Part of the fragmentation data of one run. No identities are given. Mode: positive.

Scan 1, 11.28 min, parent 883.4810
++++ (>50%) at m/z 883.4772.
++ (5-20%) at m/z 591.3533, 854.0248.
+ (<5%) at m/z 431.1817, 448.2658, 496.2344, 547.9999, 551.2866, 576.6586, 607.3760, 620.7671, 629.2361, 660.3434, 665.0364, 693.3911, 694.3478, 697.2654, 723.9758, 801.9654, 802.9943, 825.4794, 854.9837.

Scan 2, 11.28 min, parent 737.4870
++++ (>50%) at m/z 239.1374, 252.1797, 270.1341, 299.2600, 309.2945, 439.1551, 517.1880, 608.9465, 697.2839.
+++ (20-50%) at m/z 297.0814, 367.1595, 385.1718, 453.1337, 468.2386, 472.4037, 506.3285, 515.8990, 518.8215, 613.1481, 621.3486, 717.8255, 719.4284.

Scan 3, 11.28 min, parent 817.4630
++++ (>50%) at m/z 817.4738.
++ (5-20%) at m/z 341.0715, 443.1407, 576.6703, 737.5087, 738.4872, 776.4689, 787.9759, 788.4729.
+ (<5%) at m/z 149.1003, 157.1168, 223.9601, 355.2227, 487.2802, 579.2845, 585.1246, 591.5031, 649.0375, 745.9881, 776.4011, 788.4993, 801.2963.

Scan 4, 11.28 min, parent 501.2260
++++ (>50%) at m/z 248.2137, 379.1484, 379.1652.
+++ (20-50%) at m/z 156.0454, 179.1138, 204.0931, 277.1910, 284.1936, 295.1864, 317.1710, 385.1941, 387.1904, 460.2945.
++ (5-20%) at m/z 121.1023, 123.0937, 178.1302, 228.0642, 242.8526, 297.0897, 328.1244, 425.2995, 461.2917.

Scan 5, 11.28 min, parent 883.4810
++++ (>50%) at m/z 212.1566, 309.2892, 394.8914, 682.5794, 794.9565, 844.4752, 853.5201, 859.7090, 881.0755.
+++ (20-50%) at m/z 284.1767, 335.1327, 344.2246, 499.0719, 503.5344, 547.4108, 590.4191, 693.7283, 839.2590, 843.0249, 854.5114, 869.1220, 879.7490.

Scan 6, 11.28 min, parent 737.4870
++++ (>50%) at m/z 737.4976.
++ (5-20%) at m/z 309.2811, 309.2898, 526.3400.
+ (<5%) at m/z 243.1236, 307.1816, 310.2733, 378.2429, 385.1859, 528.7770, 549.8533, 567.9443, 587.5590, 647.7762, 650.8981, 652.3879, 675.4606, 697.1519, 711.4303, 714.2654, 718.4087, 721.4094.

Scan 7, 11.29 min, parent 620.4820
++++ (>50%) at m/z 218.1248, 235.1900, 275.2093, 280.2793, 359.1529, 369.1784, 371.2401, 391.2003, 463.2871, 562.0085, 583.3391, 587.6564.
+++ (20-50%) at m/z 98.1069, 103.0770, 117.0905, 121.1046, 234.1558, 364.7252, 374.1338, 406.1254, 585.3410, 592.3424.

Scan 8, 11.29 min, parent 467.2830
++++ (>50%) at m/z 385.1751.
+++ (20-50%) at m/z 385.1925, 386.1849.
++ (5-20%) at m/z 210.0124, 256.1038, 343.1448, 386.1691, 403.2049, 426.2970.
+ (<5%) at m/z 204.9913, 225.1260, 278.0587, 313.0390, 367.8454, 398.8166.

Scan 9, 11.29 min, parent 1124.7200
++++ (>50%) at m/z 173.0459, 396.1460.
+++ (20-50%) at m/z 90.0567, 183.8983, 234.0904, 234.1025, 300.1077, 378.1486, 397.1362, 397.1669, 585.3434, 768.0626, 779.5039, 790.4279, 831.9963, 854.5143, 897.6406, 951.5325, 1002.9028, 1037.8456, 1082.2531, 1106.1333.

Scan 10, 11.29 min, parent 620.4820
++++ (>50%) at m/z 115.0747, 261.1509, 266.1133, 277.1023, 403.1840, 417.7408, 459.1855, 504.1809, 538.2586, 567.1658, 591.8882, 608.3502.
+++ (20-50%) at m/z 184.9430, 185.0731, 229.0894, 412.1236, 493.3384, 521.2532, 541.0092, 553.2601, 586.2983, 602.5511.

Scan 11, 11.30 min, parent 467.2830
++++ (>50%) at m/z 385.1765.
+++ (20-50%) at m/z 386.1890.
++ (5-20%) at m/z 80.9486, 83.0521, 301.1409, 385.1975, 385.2802, 427.2390.
+ (<5%) at m/z 183.7773, 343.2279, 381.2263, 385.8461, 414.7984.

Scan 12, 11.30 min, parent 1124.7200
++++ (>50%) at m/z 1124.7036.
+++ (20-50%) at m/z 865.5721.
++ (5-20%) at m/z 324.1219, 396.1760, 506.9128, 617.2852, 677.3936, 722.3242, 722.4458, 783.3933, 798.8766, 810.4472, 875.5129, 875.6335, 949.3323, 1012.4363, 1093.9575, 1105.4790.
+ (<5%) at m/z 396.1365, 772.3790, 1030.9392, 1106.5754.

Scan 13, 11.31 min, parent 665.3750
++++ (>50%) at m/z 257.2028, 362.2414, 375.2073, 554.2423.
+++ (20-50%) at m/z 111.0820, 175.0351, 215.0745, 276.1482, 318.8287, 339.2519, 360.0921, 363.8527, 367.2378, 385.1772, 517.3577, 555.3286, 595.4077, 607.3447, 621.3554, 643.8597, 643.8884, 659.0416.

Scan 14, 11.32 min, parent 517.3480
++++ (>50%) at m/z 164.9080, 267.1715, 433.2930, 517.3490.
+++ (20-50%) at m/z 139.9918, 205.0812, 234.1780, 260.8900, 359.2050, 361.7241, 392.1877, 435.2545, 476.2540.
++ (5-20%) at m/z 161.1369, 185.0752, 247.0416, 281.0509, 283.2365, 295.1668, 492.7709, 500.3757, 501.2520.

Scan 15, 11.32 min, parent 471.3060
++++ (>50%) at m/z 216.0890, 228.0280, 303.1445, 376.6530, 385.3001, 454.3197, 454.4006, 455.4461, 460.2754.
+++ (20-50%) at m/z 134.0640, 175.0321, 193.0901, 203.0348, 269.1055, 315.0558, 323.3045, 374.3036, 397.2137, 398.2093, 411.2320, 413.3148, 431.2668.

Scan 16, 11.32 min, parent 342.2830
++++ (>50%) at m/z 135.0142, 156.0388, 255.1118, 326.2000, 342.2818.
+++ (20-50%) at m/z 82.9399, 116.0530, 143.0870, 165.0869, 199.1476, 205.0513, 225.0709, 226.0672, 230.1596, 269.1085, 276.2159, 297.2560, 301.0815, 302.1201, 311.1953, 325.1808, 325.2007.

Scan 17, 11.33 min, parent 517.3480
++++ (>50%) at m/z 290.9598, 395.1424.
+++ (20-50%) at m/z 125.0769, 134.0711, 145.0669, 220.0387, 262.0605, 349.0069, 395.1297, 402.1360, 435.1660, 444.1165, 471.3306, 472.2970, 472.9968, 474.4995, 499.4863, 500.3722.

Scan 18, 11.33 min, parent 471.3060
++++ (>50%) at m/z 413.3333, 431.1780, 431.1905.
+++ (20-50%) at m/z 115.0603, 159.1141, 162.1409, 167.0664, 178.0998, 179.1128, 211.1300, 219.1694, 220.9439, 226.1108, 227.0878, 237.1936, 241.1222, 274.1161, 348.9522, 368.9867, 428.3644, 431.1507, 431.2665.

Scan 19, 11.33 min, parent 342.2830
++++ (>50%) at m/z 193.0908, 325.1852, 342.2841.
+++ (20-50%) at m/z 91.0615, 138.9051, 149.1337, 159.1209, 187.1218, 229.0326, 258.1378, 283.0680, 298.1192, 301.0771, 326.1187.
++ (5-20%) at m/z 109.1041, 121.1046, 124.9957, 173.0667, 240.0922, 256.2090, 259.0304, 296.1518.

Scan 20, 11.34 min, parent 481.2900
++++ (>50%) at m/z 441.3141.
+++ (20-50%) at m/z 117.0929, 123.9452, 177.1097, 183.1711, 232.0964, 241.2312, 283.1773, 327.6790, 349.6902, 366.1215, 369.1545, 383.0593, 419.7339, 431.2816.
++ (5-20%) at m/z 100.1147, 221.0921, 231.1054, 233.1739, 299.0059, 399.1891, 441.3596.

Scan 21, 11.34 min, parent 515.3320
++++ (>50%) at m/z 499.3713.
++ (5-20%) at m/z 103.0813, 123.0482, 133.0868, 133.1011, 134.0742, 200.1125, 246.0112, 288.2038, 297.2172, 329.2408, 358.1597, 363.1930, 375.1967, 392.2477, 402.3210, 451.3347, 457.3256, 457.3543, 471.3919, 475.2688, 479.3184.

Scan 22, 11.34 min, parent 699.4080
++++ (>50%) at m/z 154.1635, 188.0991, 193.1560, 199.0897, 204.2061, 211.1192, 229.1559, 244.1553, 315.1812, 341.0851, 389.2566, 448.2073, 494.9039, 495.8144, 571.7567, 589.6465, 595.5276, 596.2717, 618.9747, 666.2545, 670.1900, 697.6627.

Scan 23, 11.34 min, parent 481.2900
++++ (>50%) at m/z 399.1994, 441.3011, 481.2878.
+++ (20-50%) at m/z 83.0863, 109.1011, 133.0931, 172.1180, 177.1131, 184.0810, 184.8943, 189.1576, 215.0686, 239.1386, 268.2902, 279.8759, 318.1714, 365.2568, 383.2342, 441.2525, 441.7574, 447.3758, 477.9401.

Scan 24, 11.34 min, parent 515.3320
++++ (>50%) at m/z 471.3658, 499.3614.
+++ (20-50%) at m/z 95.0947, 195.0125, 204.0977, 309.9245, 315.2395, 435.2440, 475.2954, 499.3815.
++ (5-20%) at m/z 106.9481, 133.0992, 135.0696, 182.9758, 203.0622, 207.1325, 230.1917, 249.1102, 299.9482, 372.2419, 387.1768, 433.2520.

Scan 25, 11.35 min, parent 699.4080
++++ (>50%) at m/z 699.4156.
++ (5-20%) at m/z 99.0506, 141.1659, 188.0915, 217.1115, 259.0954, 307.2318, 316.6727, 373.2437, 404.1942, 421.3195, 514.2838, 527.0641, 547.0792, 581.2567, 586.8430, 627.3318, 659.2550, 659.3917, 687.4145.
+ (<5%) at m/z 117.9602, 201.1267.

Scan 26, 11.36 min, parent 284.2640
++++ (>50%) at m/z 172.1695.
+++ (20-50%) at m/z 172.1784.
++ (5-20%) at m/z 60.0476, 71.0870, 171.1048, 173.1761, 228.2296.
+ (<5%) at m/z 97.0697, 229.2293.

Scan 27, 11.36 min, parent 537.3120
++++ (>50%) at m/z 256.2702, 309.2870, 371.1794.
+++ (20-50%) at m/z 149.1296, 208.1401, 220.1716, 309.2672.
++ (5-20%) at m/z 83.0876, 264.0843, 284.2988, 312.2873, 375.2499, 385.1935, 407.3431, 416.2408, 450.2185, 455.1459, 462.8050, 479.9041, 480.0207, 514.8263, 525.2545.

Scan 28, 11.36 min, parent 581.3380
++++ (>50%) at m/z 581.3416.
+++ (20-50%) at m/z 405.2563.
++ (5-20%) at m/z 133.0858, 186.1259, 203.0965, 254.8245, 286.8009, 339.8071, 359.1949, 373.1495, 385.2414, 386.1956, 413.2166, 448.3730, 466.2325, 475.6781, 483.2863, 483.3809, 487.2793, 547.8628, 561.9846, 563.3494.

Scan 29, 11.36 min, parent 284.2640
++++ (>50%) at m/z 172.1688.
++ (5-20%) at m/z 60.0439, 71.0832, 71.0902, 173.1733, 228.2333.
+ (<5%) at m/z 57.0738, 173.1830.

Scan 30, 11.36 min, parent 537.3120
++++ (>50%) at m/z 256.2640, 309.2804.
+++ (20-50%) at m/z 103.0397, 315.1755, 380.2231, 405.2996, 414.8151, 420.8304, 469.2715, 489.2854, 500.3552.
++ (5-20%) at m/z 162.1231, 234.1896, 250.1877, 259.1252, 261.1356, 261.1684, 275.1961, 287.1592, 293.0187, 322.2180.

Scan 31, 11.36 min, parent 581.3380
++++ (>50%) at m/z 436.9080, 539.3738, 547.3766, 547.8816.
+++ (20-50%) at m/z 89.0592, 141.1649, 155.0973, 207.0925, 249.0871, 289.0927, 305.3561, 313.2592, 364.4048, 385.1810, 397.2121, 453.2223, 484.3744, 503.3275, 515.3650, 543.3233, 546.3820, 554.3307.

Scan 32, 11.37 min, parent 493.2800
++++ (>50%) at m/z 97.0617, 107.9716, 140.0707, 165.1692, 170.1176, 207.0101, 223.0729, 283.1552, 308.2653, 315.1817, 355.1241, 363.7910, 394.7869, 406.6838, 411.1584, 423.1149, 435.0454, 453.3109, 453.3424.
+++ (20-50%) at m/z 171.0796, 186.8993, 251.0373.

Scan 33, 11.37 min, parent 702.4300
++++ (>50%) at m/z 185.0621, 277.1744, 328.9838, 354.2240, 539.8649, 585.3644, 661.3530, 677.7224.
+++ (20-50%) at m/z 193.0936, 201.1101, 221.1438, 295.2517, 302.1506, 486.8540, 526.3838, 553.2563, 576.1779, 610.8890, 620.1650, 653.4089, 656.4023, 680.4108.

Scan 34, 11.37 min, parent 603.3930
++++ (>50%) at m/z 416.3047, 505.3503, 517.2983, 536.7789, 545.4274, 554.0143.
+++ (20-50%) at m/z 268.1867, 323.1116, 334.1024, 341.1271, 383.2876, 385.1629, 437.2294, 439.2055, 441.3333, 452.7486, 458.7112, 460.2724, 477.3003, 540.4404, 556.1895, 562.0466.

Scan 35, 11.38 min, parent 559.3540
++++ (>50%) at m/z 284.3049, 317.2196, 473.0855, 479.2727, 542.3604.
+++ (20-50%) at m/z 119.0861, 131.0702, 135.1154, 208.1664, 306.6643, 372.2486, 386.1876, 389.1457, 413.1950, 417.1112, 435.2332, 459.4566, 514.1940, 517.2599, 519.1507, 545.0783, 554.3980.

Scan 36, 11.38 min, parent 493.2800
++++ (>50%) at m/z 256.8342, 259.2174, 436.2660, 476.1705.
+++ (20-50%) at m/z 124.0772, 149.1322, 205.0258, 216.9930, 239.1237, 294.9774, 313.2740, 337.2294, 359.9937, 367.2546, 379.1897, 385.1724, 405.2528, 410.9689, 411.2310, 412.1301, 431.2684, 449.3178.

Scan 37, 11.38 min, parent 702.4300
++++ (>50%) at m/z 392.1512, 622.1799, 633.8297.
+++ (20-50%) at m/z 89.0563, 176.1441, 177.1230, 387.2737, 398.1967, 406.0223, 416.2688, 440.1508, 481.5351, 484.6627, 500.2393, 520.6527, 538.3575, 546.3272, 607.3536, 615.2941, 671.8676, 676.0507, 691.9694.

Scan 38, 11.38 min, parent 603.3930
++++ (>50%) at m/z 166.0941, 191.8457, 258.1816, 260.0145, 276.8621, 385.1812, 445.1528.
+++ (20-50%) at m/z 59.0536, 221.1315, 221.2285, 232.1281, 249.1252, 281.2078, 329.1372, 377.3227, 405.2602, 435.3097, 436.2812, 521.8977, 556.4225, 563.1776, 570.3549.

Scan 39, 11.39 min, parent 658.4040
++++ (>50%) at m/z 347.9998, 366.8607, 540.2512, 544.2983, 613.3655.
+++ (20-50%) at m/z 117.0883, 177.1130, 342.7932, 367.0540, 459.2897, 471.3049, 474.9035, 490.2347, 517.3854, 531.3148, 540.8017, 554.2432, 603.3352, 611.4296, 620.7449, 623.3934, 642.4219.

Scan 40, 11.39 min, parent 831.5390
++++ (>50%) at m/z 831.5375.
++ (5-20%) at m/z 219.1927.
+ (<5%) at m/z 73.0693, 111.0817, 141.0681, 211.0967, 216.1129, 233.9099, 280.6997, 355.0695, 504.0997, 515.8281, 522.6518, 549.2458, 621.2268, 622.6837, 663.0880, 684.3357, 705.9200, 777.3715, 790.9326, 815.0776.

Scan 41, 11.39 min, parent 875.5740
++++ (>50%) at m/z 875.5712.
+ (<5%) at m/z 117.1015, 175.1363, 197.2342, 430.8431, 434.9233, 493.2955, 585.0453, 694.3808, 758.9709, 778.6990, 811.4236, 830.2877, 845.9321, 857.4999, 857.9520, 858.4653, 858.6437, 858.9408, 858.9943, 860.4600.

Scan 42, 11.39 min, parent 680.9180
++++ (>50%) at m/z 416.2303, 433.8454, 561.5859, 664.5543.
+++ (20-50%) at m/z 191.1304, 246.2240, 283.2832, 301.0797, 337.7576, 369.2415, 404.9823, 494.4993, 520.6340, 542.1601, 546.4339, 628.6337, 630.9244, 645.3393, 646.8904, 658.8702, 659.3603, 669.2454.

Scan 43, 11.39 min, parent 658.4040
++++ (>50%) at m/z 658.4130.
+ (<5%) at m/z 133.0803, 133.0888, 140.0663, 144.0680, 221.1431, 290.1594, 295.1313, 309.2721, 344.1762, 361.9819, 396.9731, 399.1227, 420.2383, 437.2540, 439.2146, 445.7660, 518.2909, 557.2546, 574.2772, 595.1244, 601.2369.

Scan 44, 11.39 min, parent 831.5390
++++ (>50%) at m/z 831.5481.
+ (<5%) at m/z 133.0925, 140.0720, 147.1081, 232.9444, 279.2343, 281.0521, 387.1532, 397.2843, 440.8523, 513.1746, 574.7318, 580.9081, 620.9081, 643.0887, 657.9297, 738.5062, 749.9572, 786.4592, 786.6025, 813.9091, 815.5900.

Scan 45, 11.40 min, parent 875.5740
++++ (>50%) at m/z 875.5688.
++ (5-20%) at m/z 854.9399.
+ (<5%) at m/z 279.1080, 452.7405, 513.9043, 533.3953, 555.1524, 561.1235, 570.3387, 586.3919, 658.9048, 665.3824, 672.0253, 674.9523, 733.9616, 774.3861, 791.4647, 825.9788, 838.1376, 858.9491, 863.4695, 866.4421.

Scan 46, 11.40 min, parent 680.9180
++++ (>50%) at m/z 309.2917, 339.9649, 383.0267, 480.9368, 554.1235, 641.0233, 662.6971.
+++ (20-50%) at m/z 72.0549, 215.1245, 219.9738, 241.0814, 243.0865, 299.1796, 453.3460, 480.3267, 493.3038, 522.3044, 549.3571, 592.2695, 602.7028, 622.7465, 636.3989.

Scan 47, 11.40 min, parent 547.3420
++++ (>50%) at m/z 547.3628.
+ (<5%) at m/z 547.2963, 547.4319, 547.5393.

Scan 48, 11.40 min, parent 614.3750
++++ (>50%) at m/z 89.0623, 117.0929, 175.1345, 205.1528, 280.8442, 292.1035, 307.0505, 321.2754, 335.2476, 394.3337, 408.8831, 415.2549, 545.0991, 551.4034, 592.3635, 608.3454.
+++ (20-50%) at m/z 105.0672, 133.0856, 157.1059, 173.1195, 344.2265, 435.2512.

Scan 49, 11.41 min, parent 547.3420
++++ (>50%) at m/z 179.1253, 399.3084.

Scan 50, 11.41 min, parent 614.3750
++++ (>50%) at m/z 115.0808, 133.0891.
+++ (20-50%) at m/z 60.0556, 87.0410, 113.0540, 125.0940, 146.1325, 249.1697, 269.1670, 310.2436, 378.2048, 405.3127, 418.2473, 440.2090, 447.2524, 458.5491, 459.7848, 494.7352, 531.0330, 567.3147, 574.3154.
++ (5-20%) at m/z 511.3602.

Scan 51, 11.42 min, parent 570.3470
++++ (>50%) at m/z 133.0851, 216.9354, 496.3293, 496.8293.
+++ (20-50%) at m/z 89.0628, 97.0698, 150.1296, 169.1088, 173.1014, 245.2315, 315.1942, 397.9117, 416.2456, 497.3216, 541.0248.

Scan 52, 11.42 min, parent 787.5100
++++ (>50%) at m/z 787.5163.
+ (<5%) at m/z 118.0929, 166.0838, 175.0935, 282.0471, 283.2660, 323.2366, 342.9428, 400.1720, 413.2932, 430.3269, 435.1559, 448.0273, 453.1144, 476.6789, 509.7593, 524.3282, 535.2657, 542.9787, 579.3253, 770.5447, 771.5364.

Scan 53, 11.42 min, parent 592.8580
++++ (>50%) at m/z 85.1047, 133.0869, 267.0080, 301.0847, 303.1245, 308.1763, 424.3300, 469.8551, 513.9321, 519.3558, 535.3305, 541.3022, 548.3351, 552.1924, 580.9672.
+++ (20-50%) at m/z 221.1802, 299.1597, 305.1176, 507.1654, 556.3401, 569.8420, 571.3475.

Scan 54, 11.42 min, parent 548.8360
++++ (>50%) at m/z 59.9915, 73.0666, 92.0794, 204.0864, 325.1347, 329.1945, 465.2244, 468.2107, 519.2767.
+++ (20-50%) at m/z 119.0900, 127.0789, 146.0678, 158.9623, 174.0205, 214.1683, 259.9255, 261.1256, 430.8903, 458.7587, 475.9364, 495.3898, 509.2318.

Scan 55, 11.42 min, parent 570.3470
++++ (>50%) at m/z 177.1080, 207.0674, 310.2076, 483.3273, 496.3275, 497.3134, 547.8731.
+++ (20-50%) at m/z 133.0880, 134.0845, 172.1174, 231.1659, 239.1575, 285.1494, 404.3039, 430.1427, 453.1376, 454.9950, 468.2144, 496.3117, 497.3345, 529.2704, 554.4163.

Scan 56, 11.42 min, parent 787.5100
++++ (>50%) at m/z 787.5191.
++ (5-20%) at m/z 419.2964, 760.4180.
+ (<5%) at m/z 237.1136, 249.1043, 334.1533, 429.1455, 433.1521, 472.2863, 496.2221, 526.3311, 528.7279, 545.2845, 563.1981, 565.9246, 657.0648, 667.0986, 720.2414, 743.2540, 769.5153, 770.4139, 770.9344.

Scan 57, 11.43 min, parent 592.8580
++++ (>50%) at m/z 396.3597, 440.1031, 463.1962, 484.1832, 485.2723, 518.3282, 522.2953, 525.6675, 547.3193.
+++ (20-50%) at m/z 97.1060, 168.0610, 221.1380, 272.2177, 297.1312, 299.1720, 369.2426, 369.2534, 419.8060, 438.4819, 543.2820, 545.3912, 547.0847.

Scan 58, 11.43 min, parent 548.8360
++++ (>50%) at m/z 89.0695, 100.1135, 128.0651, 171.0150, 181.0801, 203.1416, 239.1705, 291.1230, 351.2046, 363.2169, 375.2943, 435.1436.
+++ (20-50%) at m/z 307.1797, 329.2251, 364.7809, 389.1652, 445.0896, 451.1233, 503.3584, 537.6127.

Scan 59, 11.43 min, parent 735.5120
++++ (>50%) at m/z 735.5205.
+ (<5%) at m/z 113.0609, 174.1245, 175.0886, 184.0725, 188.1074, 191.1729, 235.1257, 265.9626, 269.2228, 426.0864, 479.2785, 521.2682, 537.3126, 540.2574, 584.9226, 608.2281, 621.2853, 630.3908, 649.6195, 717.8997, 719.1418.

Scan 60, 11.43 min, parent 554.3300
++++ (>50%) at m/z 525.3427, 554.3270.
+++ (20-50%) at m/z 205.1669, 514.3099, 514.3528, 525.8643, 526.8464.
++ (5-20%) at m/z 295.1696, 300.1945, 300.2063, 339.2010, 342.1788, 373.4048, 377.9965, 411.0057, 463.0993, 514.2928, 523.3463, 526.3445, 536.5153, 537.3722, 552.6518.

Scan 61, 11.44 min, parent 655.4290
++++ (>50%) at m/z 175.1409, 217.1488, 376.2229, 399.1923, 486.6947, 606.3760, 621.4154.
+++ (20-50%) at m/z 207.1652, 209.1918, 210.1109, 223.0626, 281.0575, 349.1394, 367.2122, 369.1393, 403.2901, 444.2123, 470.3437, 515.1934, 531.5669, 534.3965, 592.3944.

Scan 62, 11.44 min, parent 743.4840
++++ (>50%) at m/z 743.4901.
++ (5-20%) at m/z 427.2859, 726.3815.
+ (<5%) at m/z 80.9492, 177.1130, 206.0806, 239.1711, 316.2881, 354.1755, 357.2407, 419.8659, 437.2378, 439.2606, 494.8373, 576.0906, 587.4702, 643.4821, 687.2065, 693.4183, 725.4687, 725.8904, 726.8976.

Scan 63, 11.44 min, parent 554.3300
++++ (>50%) at m/z 235.1456, 525.3376, 526.8625.
+++ (20-50%) at m/z 106.0753, 133.0856, 223.1026, 257.0830, 265.1208, 282.2778, 314.2381, 412.1898, 439.2427, 468.2500, 476.3383, 514.2217, 519.2128, 522.6630, 522.8270, 526.3465, 526.4058.
++ (5-20%) at m/z 335.1848, 357.8228.

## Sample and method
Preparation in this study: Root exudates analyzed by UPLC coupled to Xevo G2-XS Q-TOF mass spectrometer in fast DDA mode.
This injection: run type: pooled QC
Data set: CoverCrop RootExudates LCMS/MS DDA
